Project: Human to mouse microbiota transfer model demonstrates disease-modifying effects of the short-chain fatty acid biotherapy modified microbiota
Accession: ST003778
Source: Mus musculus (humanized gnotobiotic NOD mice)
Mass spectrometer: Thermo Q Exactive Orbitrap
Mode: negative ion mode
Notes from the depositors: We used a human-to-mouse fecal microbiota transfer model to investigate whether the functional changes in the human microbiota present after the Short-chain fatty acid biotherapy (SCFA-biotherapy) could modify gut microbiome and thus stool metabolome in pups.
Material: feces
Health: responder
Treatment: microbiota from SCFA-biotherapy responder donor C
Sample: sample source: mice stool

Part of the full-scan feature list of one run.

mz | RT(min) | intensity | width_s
294.1474 | 3.89 | 3.3e6 | 8
485.3264 | 3.91 | 8.5e6 | 59
359.1890 | 3.91 | 4.9e6 | 25
289.6300 | 3.91 | 3.4e6 | 7
468.2368 | 3.91 | 3.0e6 | 17
256.1402 | 3.91 | 2.9e6 | 12
293.1756 | 3.92 | 3.7e6 | 38
322.2431 | 3.95 | 4.1e6 | 26
255.2784 | 3.97 | 3.6e6 | 8
211.1338 | 3.97 | 3.0e6 | 16
275.1485 | 3.97 | 2.8e6 | 22
436.2823 | 3.98 | 9.6e6 | 46
498.2888 | 3.98 | 6.2e6 | 23
281.1964 | 3.98 | 5.3e6 | 6
281.3042 | 4.00 | 6.5e6 | 7
287.2227 | 4.00 | 4.4e6 | 16
582.3394 | 4.00 | 4.3e6 | 46
478.2933 | 4.04 | 5.5e6 | 50
281.2897 | 4.06 | 3.6e6 | 12
483.2729 | 4.06 | 3.3e6 | 14
327.2530 | 4.06 | 2.8e6 | 5
282.1381 | 4.07 | 4.7e7 | 52
281.2065 | 4.07 | 4.7e6 | 25
476.2773 | 4.07 | 4.6e6 | 48
143.1075 | 4.07 | 4.1e6 | 21
302.5988 | 4.10 | 3.4e6 | 33
565.2827 | 4.12 | 9.0e6 | 42
155.1076 | 4.12 | 4.4e6 | 14
375.1839 | 4.12 | 3.7e6 | 24
331.2478 | 4.13 | 8.7e6 | 14
297.1131 | 4.13 | 6.2e6 | 49
580.3242 | 4.13 | 4.7e6 | 46
211.1337 | 4.15 | 2.9e6 | 35
399.2747 | 4.19 | 2.8e6 | 18
200.1736 | 4.21 | 2.9e6 | 21
403.2696 | 4.22 | 3.8e6 | 23
557.3285 | 4.22 | 3.1e6 | 40
556.3257 | 4.27 | 9.3e6 | 47
289.1282 | 4.27 | 7.8e6 | 16
322.6178 | 4.27 | 3.5e6 | 20
309.2066 | 4.27 | 2.8e6 | 25
279.6139 | 4.28 | 3.4e6 | 14
512.2679 | 4.30 | 6.4e6 | 47
281.2805 | 4.30 | 6.0e6 | 19
340.1595 | 4.30 | 3.4e6 | 20
281.2070 | 4.30 | 3.4e6 | 14
316.2570 | 4.30 | 2.8e6 | 10
649.3441 | 4.33 | 3.6e6 | 37
462.2983 | 4.34 | 7.0e6 | 53
291.1426 | 4.37 | 5.0e6 | 16
591.3167 | 4.37 | 3.9e6 | 28
391.2852 | 4.37 | 2.9e6 | 24
179.0910 | 4.39 | 4.1e6 | 20
324.1299 | 4.39 | 3.6e6 | 24
219.1748 | 4.39 | 2.9e6 | 24
255.1340 | 4.39 | 2.8e6 | 11
265.2169 | 4.42 | 3.0e6 | 7
480.3087 | 4.43 | 5.4e6 | 50
243.1709 | 4.43 | 3.2e6 | 17
279.2742 | 4.45 | 5.1e6 | 16
290.6372 | 4.46 | 1.1e7 | 50
459.3748 | 4.46 | 3.5e6 | 18
330.1339 | 4.46 | 2.9e6 | 22
282.6396 | 4.48 | 1.7e7 | 51
313.1082 | 4.48 | 2.8e6 | 26
452.2777 | 4.49 | 2.5e7 | 45
241.0868 | 4.49 | 1.0e7 | 23
329.2313 | 4.52 | 7.9e6 | 19
439.2659 | 4.52 | 7.7e6 | 32
279.1739 | 4.52 | 7.3e6 | 9
279.2830 | 4.52 | 6.8e6 | 20
290.1356 | 4.54 | 3.3e7 | 49
488.3455 | 4.54 | 1.3e7 | 35
489.3564 | 4.54 | 9.1e6 | 24
287.2226 | 4.55 | 3.5e6 | 21
486.3300 | 4.55 | 3.2e6 | 39
520.3298 | 4.55 | 2.8e6 | 16
457.3681 | 4.57 | 4.0e7 | 55
424.2464 | 4.57 | 9.1e6 | 30
471.3469 | 4.57 | 4.3e6 | 38
589.3020 | 4.57 | 3.5e6 | 23
581.2780 | 4.57 | 3.4e6 | 46
438.2619 | 4.59 | 3.4e7 | 40
473.3626 | 4.59 | 2.5e7 | 33
339.1558 | 4.59 | 1.4e7 | 14
405.2642 | 4.59 | 9.5e6 | 50
503.3364 | 4.59 | 6.1e6 | 29
251.0557 | 4.59 | 3.7e6 | 8
317.6399 | 4.59 | 3.2e6 | 18
263.1299 | 4.59 | 3.1e6 | 17
487.3421 | 4.60 | 3.8e7 | 36
295.1553 | 4.60 | 1.3e7 | 30
514.2835 | 4.62 | 1.1e8 | 49
294.1477 | 4.62 | 5.5e6 | 25
941.5078 | 4.62 | 3.1e6 | 18
303.0901 | 4.63 | 3.1e6 | 5
499.3045 | 4.66 | 4.0e6 | 30
227.1287 | 4.66 | 3.9e6 | 6
385.2227 | 4.66 | 3.3e6 | 7
283.1459 | 4.68 | 5.1e8 | 8
